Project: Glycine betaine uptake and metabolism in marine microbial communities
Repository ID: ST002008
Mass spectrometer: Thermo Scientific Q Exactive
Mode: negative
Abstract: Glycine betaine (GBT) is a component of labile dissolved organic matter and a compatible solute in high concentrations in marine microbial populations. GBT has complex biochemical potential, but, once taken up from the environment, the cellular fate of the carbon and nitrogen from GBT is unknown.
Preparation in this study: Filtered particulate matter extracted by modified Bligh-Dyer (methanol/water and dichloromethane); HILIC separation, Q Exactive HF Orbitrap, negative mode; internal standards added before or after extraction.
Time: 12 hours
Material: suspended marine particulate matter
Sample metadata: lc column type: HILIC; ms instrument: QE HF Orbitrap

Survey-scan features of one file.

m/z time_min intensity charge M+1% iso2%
101.023 19.96 1.6e5 - - -
256.947 19.98 9.9e4 - - -
61.007 20.01 1.4e5 - - -
178.062 20.02 1.9e5 - - -
89.013 20.02 1.9e5 - - -
213.073 20.04 1.4e5 - - -
134.981 20.04 1.3e5 - - -
112.998 20.04 1.3e5 - - -
88.003 20.04 1.1e5 - - -
89.023 20.07 1.2e5 - - -
101.034 20.09 1.5e5 - - -
248.922 20.09 1.3e5 - - -
60.870 20.10 7.1e5 - - -
60.967 20.10 6.5e5 - - -
61.027 20.10 2.9e5 - - -
61.010 20.10 1.7e5 - - -
198.956 20.10 8.9e4 - - -
203.928 20.13 1.9e5 - - -
150.066 20.15 8.1e5 - - -
121.051 20.15 8.0e5 - - -
120.056 20.15 7.8e5 - - -
130.040 20.15 7.6e5 - - -
159.067 20.15 7.4e5 - - -
118.040 20.15 7.4e5 - - -
105.045 20.15 7.2e5 - - -
171.067 20.15 7.2e5 - - -
124.051 20.15 6.7e5 - - -
66.009 20.15 6.6e5 - - -
157.051 20.15 6.5e5 - - -
175.062 20.15 6.3e5 - - -
107.024 20.15 6.0e5 - - -
133.051 20.15 5.8e5 - - -
162.066 20.15 5.7e5 - - -
202.073 20.15 5.4e5 - - -
108.019 20.15 5.1e5 - - -
189.078 20.15 5.0e5 - - -
147.067 20.15 4.8e5 - - -
177.077 20.15 4.7e5 - - -
121.040 20.15 4.7e5 - - -
90.009 20.15 4.5e5 - - -
125.035 20.15 4.3e5 - - -
186.078 20.15 4.2e5 - - -
144.056 20.15 4.0e5 - - -
149.046 20.15 4.0e5 - - -
111.055 20.15 3.9e5 - - -
187.062 20.15 3.9e5 - - -
138.066 20.15 3.9e5 - - -
173.046 20.15 3.8e5 - - -
190.073 20.15 3.8e5 - - -
146.035 20.15 3.7e5 - - -
161.046 20.15 3.5e5 - - -
93.008 20.15 3.5e5 - - -
166.061 20.15 3.5e5 - - -
152.046 20.15 3.4e5 - - -
137.035 20.15 3.2e5 - - -
111.019 20.15 3.1e5 - - -
119.024 20.15 3.1e5 - - -
116.024 20.15 2.9e5 - - -
201.078 20.15 2.8e5 - - -
193.073 20.15 2.7e5 - - -
69.008 20.15 2.4e5 - - -
184.062 20.15 2.4e5 - - -
72.008 20.15 2.3e5 - - -
140.046 20.15 2.3e5 - - -
228.089 20.15 2.2e5 - - -
135.055 20.15 2.2e5 - - -
134.071 20.15 2.1e5 - - -
110.043 20.15 2.1e5 - - -
96.056 20.15 2.1e5 - - -
94.004 20.15 2.1e5 - - -
119.060 20.15 2.1e5 - - -
100.003 20.15 2.1e5 - - -
165.077 20.15 2.1e5 - - -
138.030 20.15 2.0e5 - - -
191.057 20.15 1.9e5 - - -
191.093 20.15 1.9e5 - - -
135.030 20.15 1.8e5 - - -
183.067 20.15 1.7e5 - - -
108.056 20.15 1.6e5 - - -
203.093 20.15 1.6e5 - - -
154.061 20.15 1.5e5 - - -
110.024 20.15 1.5e5 - - -
225.089 20.15 1.5e5 - - -
178.062 20.15 1.5e5 - - -
117.019 20.15 1.5e5 - - -
129.030 20.15 1.4e5 - - -
232.924 20.15 1.4e5 - - -
72.992 20.15 1.3e5 - - -
110.035 20.16 5.2e5 - - -
198.078 20.16 3.2e5 - - -
164.046 20.16 2.9e5 - - -
146.071 20.16 2.6e5 - - -
94.029 20.16 2.3e5 - - -
139.050 20.16 2.1e5 - - -
127.050 20.16 1.9e5 - - -
205.073 20.16 1.6e5 - - -
188.057 20.16 1.5e5 - - -
214.933 20.16 1.5e5 - - -
114.935 20.16 1.3e5 - - -
213.089 20.16 1.3e5 - - -
164.082 20.16 1.1e5 - - -
100.984 20.18 3.4e5 - - -
88.039 20.18 9.9e4 - - -
60.967 20.20 6.1e5 - - -
100.039 20.20 1.6e5 - - -
105.935 20.21 8.9e4 - - -
60.870 20.23 7.1e5 - - -
67.029 20.23 2.0e5 - - -
129.091 20.23 1.5e5 - - -
84.008 20.24 1.9e5 - - -
107.037 20.24 1.3e5 - - -
304.920 20.26 1.1e5 - - -
314.882 20.26 9.6e4 - - -
140.965 20.29 3.0e5 - - -
245.914 20.29 1.1e5 - - -
60.979 20.31 2.4e5 - - -
244.904 20.31 1.7e5 - - -
96.969 20.31 1.6e5 - - -
61.037 20.32 1.3e5 - - -
94.979 20.37 6.7e5 - - -
120.019 20.37 2.0e5 - - -
148.961 20.38 3.6e5 - - -
346.878 20.38 1.2e5 - - -
60.870 20.40 7.3e5 - - -
338.897 20.40 1.4e5 - - -
228.022 20.42 2.2e5 - - -
266.909 20.42 7.7e4 - - -
157.012 20.43 1.3e5 - - -
111.055 20.46 3.4e5 - - -
117.019 20.46 1.1e5 - - -
203.929 20.48 1.4e5 - - -
88.039 20.48 1.2e5 - - -
244.904 20.49 1.7e5 - - -
138.019 20.49 1.7e5 - - -
61.017 20.51 7.1e5 - - -
133.984 20.51 1.5e5 - - -
214.934 20.51 1.4e5 - - -
92.032 20.51 1.1e5 - - -
61.001 20.53 6.1e5 - - -
61.027 20.53 2.9e5 - - -
190.974 20.53 1.4e5 - - -
164.082 20.53 1.2e5 - - -
210.059 20.54 1.9e5 - - -
118.040 20.56 6.7e5 - - -
184.062 20.56 2.3e5 - - -
210.078 20.56 1.9e5 - - -
92.049 20.56 1.9e5 - - -
213.073 20.56 1.7e5 - - -
217.073 20.56 1.4e5 - - -
112.998 20.56 1.4e5 - - -
200.057 20.56 1.2e5 - - -
60.957 20.57 3.1e5 - - -
61.036 20.57 2.6e5 - - -
84.019 20.57 1.6e5 - - -
165.019 20.57 1.1e5 - - -
61.004 20.59 3.0e5 - - -
286.888 20.59 1.3e5 - - -
108.019 20.60 8.2e5 - - -
134.035 20.60 7.8e5 - - -
125.035 20.60 6.3e5 - - -
159.067 20.60 6.1e5 - - -
95.024 20.60 6.0e5 - - -
65.997 20.60 5.2e5 - - -
149.046 20.60 4.8e5 - - -
93.008 20.60 4.2e5 - - -
160.051 20.60 3.9e5 - - -
137.035 20.60 3.9e5 - - -
138.030 20.60 2.9e5 - - -
134.071 20.60 2.7e5 - - -
67.029 20.60 2.7e5 - - -
140.046 20.60 2.2e5 - - -
165.077 20.60 1.8e5 - - -
115.014 20.60 1.8e5 - - -
176.046 20.60 1.3e5 - - -
174.078 20.60 1.2e5 - - -
89.023 20.60 1.0e5 - - -
141.001 20.60 8.9e4 - - -
107.037 20.62 1.4e5 - - -
189.078 20.65 4.2e5 - - -
108.056 20.65 1.1e5 - - -
60.983 20.67 6.1e5 - - -
187.062 20.67 3.8e5 - - -
216.089 20.67 3.0e5 - - -
191.093 20.67 2.1e5 - - -
265.910 20.67 2.0e5 - - -
185.083 20.67 1.8e5 - - -
151.062 20.67 1.3e5 - - -
128.034 20.67 1.0e5 - - -
257.412 20.68 9.5e4 - - -
286.889 20.70 1.3e5 - - -
133.984 20.70 1.0e5 - - -
123.901 20.73 1.2e5 - - -
88.003 20.73 1.1e5 - - -
166.054 20.73 8.5e4 - - -
108.039 20.75 1.8e5 - - -
151.050 20.75 1.2e5 - - -
60.870 20.76 5.8e5 - - -
245.914 20.78 9.0e4 - - -
90.009 20.79 5.4e5 - - -
65.997 20.79 4.7e5 - - -
